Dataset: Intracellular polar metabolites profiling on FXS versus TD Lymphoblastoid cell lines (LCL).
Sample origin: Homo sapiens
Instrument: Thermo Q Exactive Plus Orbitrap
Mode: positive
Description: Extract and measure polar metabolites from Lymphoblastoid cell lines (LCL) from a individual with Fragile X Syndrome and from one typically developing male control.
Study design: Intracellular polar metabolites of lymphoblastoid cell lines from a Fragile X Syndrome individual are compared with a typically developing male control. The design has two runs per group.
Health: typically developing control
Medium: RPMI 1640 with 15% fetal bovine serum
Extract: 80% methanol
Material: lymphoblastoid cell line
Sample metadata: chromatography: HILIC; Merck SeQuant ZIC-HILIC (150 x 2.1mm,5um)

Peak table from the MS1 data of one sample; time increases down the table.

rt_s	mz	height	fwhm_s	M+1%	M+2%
226	167.118	3.8e4	25	-	-
226	232.124	3.6e4	17	-	-
226	154.086	3.5e4	22	-	-
226	123.081	3.4e4	20	-	-
226	254.160	3.3e4	17	-	-
226	112.112	3.2e4	33	-	-
226	782.566	3.1e4	19	-	-
228	97.076	3.1e5	91	-	-
228	172.112	1.1e5	36	-	-
228	107.050	5.9e4	101	-	-
228	240.102	4.5e4	17	-	-
228	105.954	4.3e4	10	-	-
228	126.128	4.1e4	84	-	-
228	117.074	3.6e4	28	-	-
228	296.051	3.3e4	17	-	-
228	152.082	3.2e4	17	-	-
228	236.164	3.0e4	39	-	-
228	166.975	2.9e4	13	-	-
228	369.428	2.6e4	10	-	-
229	277.199	9.7e4	100	-	-
229	105.104	9.7e4	26	-	-
229	103.095	9.0e4	89	-	-
229	151.131	6.4e4	78	-	-
229	160.133	5.9e4	25	-	-
229	146.154	5.0e4	73	-	-
229	133.076	5.0e4	29	-	-
229	106.112	4.9e4	64	-	-
229	140.143	3.8e4	19	-	-
229	167.082	3.5e4	16	-	-
229	132.121	3.5e4	25	-	-
229	200.201	3.3e4	10	-	-
229	283.175	3.3e4	25	-	-
231	209.102	1.4e5	25	-	-
231	127.123	9.6e4	41	-	-
231	197.165	9.5e4	15	-	-
231	78.956	6.0e4	26	-	-
231	105.114	5.7e4	22	-	-
231	168.946	5.5e4	52	-	-
231	214.099	4.7e4	97	-	-
231	109.042	4.6e4	12	-	-
231	153.139	4.3e4	44	-	-
231	283.104	4.2e4	19	-	-
231	236.073	4.1e4	46	-	-
231	186.149	3.9e4	17	-	-
231	169.097	2.9e4	20	-	-
231	290.269	2.8e4	13	-	-
232	218.211	3.2e5	32	-	-
232	184.133	2.4e4	9	-	-
234	226.128	4.1e4	7	-	-
234	144.066	3.5e4	10	-	-
234	212.165	3.5e4	15	-	-
234	280.163	3.0e4	10	-	-
235	89.108	5.5e4	70	-	-
235	98.060	5.1e4	91	-	-
235	261.121	2.6e4	10	-	-
237	96.081	7.8e4	155	-	-
237	151.061	6.5e4	15	-	-
237	203.223	5.5e4	20	-	-
237	286.958	4.7e4	9	-	-
237	184.181	4.0e4	38	-	-
237	228.123	3.6e4	10	-	-
237	344.228	3.6e4	23	-	-
237	445.163	3.5e4	35	-	-
237	106.053	3.4e4	17	-	-
237	182.085	3.2e4	12	-	-
237	182.118	2.9e4	13	-	-
237	601.409	2.8e4	10	-	-
238	132.102	3.1e5	42	-	-
238	107.061	1.1e5	90	-	-
238	187.181	4.9e4	26	-	-
238	168.102	3.7e4	32	-	-
238	147.055	3.7e4	16	-	-
238	297.242	2.9e4	13	-	-
239	250.051	2.7e5	73	-	-
239	128.107	6.5e4	17	-	-
239	219.080	3.8e4	20	-	-
239	212.085	3.5e4	81	-	-
241	455.185	2.2e5	9	-	-
241	172.043	1.6e5	29	-	-
241	101.071	6.8e4	103	-	-
241	178.108	6.3e4	106	-	-
241	306.072	6.1e4	9	-	-
241	150.119	5.3e4	14	-	-
241	284.295	4.2e4	10	-	-
241	161.111	3.7e4	30	-	-
241	204.138	3.6e4	33	-	-
242	201.196	3.0e5	40	15	-
242	156.991	1.6e5	7	-	-
242	156.102	8.0e4	43	-	-
242	383.217	6.4e4	70	-	-
242	614.484	4.9e4	78	-	-
242	84.064	4.7e4	77	-	-
242	284.961	3.9e4	22	-	-
242	195.138	3.8e4	13	-	-
242	132.089	3.1e4	26	-	-
244	676.294	2.7e5	11	30	-
244	251.077	4.9e4	9	-	-
244	125.082	3.9e4	54	-	-
244	82.066	3.6e4	23	-	-
244	198.112	3.6e4	45	-	-
245	489.213	1.2e5	16	-	-
245	487.189	1.1e5	13	-	-
245	208.133	7.0e4	38	-	-
245	208.100	5.8e4	12	-	-
245	219.215	5.3e4	28	-	-
245	187.144	2.9e4	9	-	-
247	708.297	9.1e4	7	-	-
247	435.199	8.4e4	6	-	-
247	372.319	7.8e4	104	-	-
248	100.824	1.2e5	6	-	-
248	159.100	5.2e4	17	-	-
250	392.221	1.7e5	29	-	-
250	689.315	1.1e5	27	-	-
250	223.732	9.7e4	9	-	-
250	220.515	9.4e4	19	-	-
250	351.268	7.4e4	11	-	-
250	158.081	7.1e4	13	-	-
250	100.273	6.8e4	9	-	-
250	213.094	6.2e4	29	-	-
250	556.214	6.1e4	16	-	-
251	83.085	2.4e5	9	-	-
251	923.396	2.2e5	21	-	-
251	222.012	1.7e5	13	-	-
251	683.306	1.5e5	19	-	-
251	311.200	1.1e5	19	-	-
251	368.425	9.3e4	31	-	-
251	76.257	8.7e4	9	-	-
251	159.092	8.5e4	16	-	-
251	269.107	5.8e4	13	-	-
252	73.814	2.4e5	14	-	-
252	309.184	2.0e5	21	-	-
252	100.824	1.6e5	9	-	-
252	100.935	8.7e4	16	-	-
252	114.128	8.3e4	130	-	-
252	130.162	7.4e4	13	-	-
252	570.458	6.5e4	104	-	-
254	215.154	2.9e5	27	-	-
254	285.210	1.7e5	20	-	-
254	885.442	1.6e5	13	59	-
254	526.431	9.9e4	98	-	-
254	203.176	8.9e4	13	-	-
254	110.805	6.8e4	16	-	-
254	221.313	6.8e4	16	-	-
254	141.139	6.6e4	179	-	-
255	280.169	2.3e5	20	-	-
255	209.139	2.2e5	16	-	-
255	241.184	1.9e5	21	-	-
255	83.085	1.8e5	13	-	-
255	681.359	1.7e5	14	-	-
255	282.053	1.5e5	16	-	-
255	321.221	1.5e5	29	-	-
255	683.808	1.2e5	17	96	-
255	924.400	1.1e5	23	-	-
255	164.107	8.0e4	72	-	-
255	213.160	7.1e4	147	-	-
255	325.215	7.0e4	17	-	-
255	246.139	6.8e4	21	-	-
255	73.926	5.9e4	16	-	-
257	481.180	2.8e5	21	21	-
257	239.143	2.7e5	16	-	-
257	222.140	2.5e5	20	-	-
257	222.221	2.2e5	19	-	-
257	443.256	2.2e5	19	-	-
257	930.499	2.0e5	17	35	-
257	100.824	1.7e5	11	-	-
257	180.102	1.6e5	19	-	-
257	443.199	1.6e5	19	-	-
257	654.312	1.2e5	11	-	-
257	702.289	1.2e5	19	-	-
257	157.079	1.2e5	17	-	-
257	222.923	7.3e4	20	-	-
257	179.126	7.3e4	21	-	-
258	223.735	1.1e5	14	-	-
258	925.395	1.1e5	20	-	-
258	100.274	1.0e5	13	-	-
258	435.199	7.9e4	14	-	-
258	164.038	5.5e4	16	-	-
260	103.076	2.2e5	10	-	-
260	222.091	2.1e5	19	-	-
260	488.283	1.5e5	21	-	-
260	342.337	1.4e5	21	-	-
260	145.986	1.3e5	23	-	-
260	143.154	1.1e5	44	-	-
260	170.096	8.6e4	13	-	-
262	222.159	1.9e5	16	-	-
262	222.147	1.8e5	13	-	-
262	441.227	1.5e5	10	-	-
262	134.027	1.2e5	21	-	-
262	222.075	1.2e5	20	-	-
262	711.389	9.4e4	21	-	-
262	184.181	5.5e4	26	-	-
262	109.102	5.0e4	129	-	-
264	138.128	9.9e4	37	-	-
264	279.093	9.6e4	7	-	-
264	326.183	7.2e4	30	-	-
264	761.588	6.6e4	19	-	-
264	170.118	5.8e4	48	-	-
264	182.190	5.7e4	32	-	-
264	126.128	5.4e4	11	-	-
264	113.060	4.4e4	14	-	-
